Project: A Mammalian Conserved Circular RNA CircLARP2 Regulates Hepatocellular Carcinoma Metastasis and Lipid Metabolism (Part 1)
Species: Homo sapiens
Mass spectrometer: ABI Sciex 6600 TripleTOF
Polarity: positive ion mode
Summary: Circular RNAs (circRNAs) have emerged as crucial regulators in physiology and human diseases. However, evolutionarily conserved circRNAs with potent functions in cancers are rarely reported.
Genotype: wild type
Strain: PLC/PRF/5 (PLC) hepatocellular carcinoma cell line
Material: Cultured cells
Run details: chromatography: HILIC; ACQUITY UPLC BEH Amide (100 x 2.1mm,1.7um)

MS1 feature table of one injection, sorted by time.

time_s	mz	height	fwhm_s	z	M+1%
317	732.494	1.1e4	18	-	-
317	814.999	5.3e3	14	-	-
317	810.001	4.7e3	3	-	-
317	561.011	4.1e3	4	-	-
317	1064.971	3.2e3	3	-	-
317	912.993	2.7e3	11	-	-
318	636.970	5.9e3	5	-	-
318	349.913	4.1e3	15	-	-
318	665.001	4.0e3	6	-	-
318	691.989	3.6e3	12	-	-
318	608.991	2.0e4	10	1	23
318	830.995	3.2e3	15	-	-
318	677.974	3.0e3	11	-	-
318	285.975	2.6e3	3	-	-
318	1056.016	2.3e3	5	-	-
319	268.166	1.8e4	8	-	-
319	1124.345	4.7e3	5	-	-
319	572.954	2.7e3	10	-	-
319	314.999	2.6e3	8	-	-
319	540.973	2.6e3	5	-	-
320	733.004	3.9e3	11	-	-
320	774.000	4.4e3	9	2	60
320	104.672	3.8e3	20	-	-
320	450.973	3.8e3	12	-	-
320	345.015	3.7e3	4	-	-
321	1117.025	5.1e3	2	-	-
321	1143.016	3.2e3	8	-	-
322	547.043	3.8e3	3	-	-
322	344.983	3.0e3	5	-	-
322	736.962	3.0e3	12	-	-
322	994.988	2.8e3	10	-	-
322	418.986	2.8e3	10	-	-
322	691.493	9.9e3	15	-	-
322	570.045	5.9e3	8	-	-
322	856.001	4.1e3	16	-	-
322	1020.008	3.8e3	5	-	-
322	595.972	2.7e3	8	-	-
322	953.998	2.3e3	12	-	-
322	910.999	2.3e3	17	-	-
323	896.498	1.2e4	14	-	-
323	650.493	1.1e4	16	-	-
323	773.493	1.0e4	19	-	-
323	1183.507	5.8e3	16	-	-
323	345.010	4.4e3	9	-	-
323	654.961	4.3e3	14	-	-
323	1113.474	4.1e3	4	-	-
323	664.994	3.9e3	8	-	-
323	614.977	3.7e3	13	-	-
323	254.984	3.6e3	7	-	-
323	544.028	3.2e3	7	-	-
323	695.991	3.2e3	14	-	-
323	591.020	3.1e3	6	-	-
323	282.975	3.0e3	6	-	-
323	509.014	2.5e3	5	-	-
323	747.003	2.5e3	9	-	-
323	432.019	2.4e3	4	-	-
324	500.988	5.7e3	21	-	-
324	946.017	2.9e3	3	-	-
324	1195.495	2.5e3	5	-	-
324	1067.998	2.3e3	5	-	-
324	638.517	2.3e3	3	-	-
324	867.979	1.7e4	13	-	-
324	989.982	8.5e3	9	1	30
324	286.972	4.1e3	9	-	-
324	982.972	2.6e3	15	-	-
324	636.976	2.6e3	3	-	-
324	458.965	2.4e3	7	-	-
324	488.046	2.3e3	10	-	-
324	1196.988	2.3e3	16	-	-
325	1194.988	1.6e4	17	-	-
325	609.489	8.3e3	16	2	48
325	867.482	6.2e3	8	-	-
325	518.009	5.9e3	4	-	-
325	326.053	5.5e3	14	-	-
325	1153.992	4.7e3	9	-	-
325	1031.480	3.6e3	9	-	-
325	818.968	3.6e3	18	-	-
325	1154.479	2.8e3	5	-	-
325	582.992	2.6e3	12	-	-
325	900.976	2.5e3	11	-	-
325	584.983	2.5e3	9	-	-
326	743.973	1.6e4	8	2	47
326	907.979	1.3e4	7	1	22
326	694.983	1.3e4	14	-	-
326	568.485	9.5e3	5	2	42
326	826.479	6.6e3	7	2	63
326	908.480	5.9e3	8	-	-
326	527.490	5.6e3	10	-	-
326	949.481	5.4e3	8	-	-
326	1001.970	5.3e3	5	-	-
326	990.483	4.1e3	7	-	-
326	449.978	3.9e3	10	-	-
326	1046.956	3.6e3	9	-	-
326	332.948	3.3e3	4	-	-
326	582.985	3.2e3	5	-	-
326	698.983	3.0e3	11	-	-
326	780.981	3.0e3	4	-	-
326	883.969	2.8e3	8	-	-
326	1113.491	2.6e3	9	-	-
326	1084.473	2.4e3	7	-	-
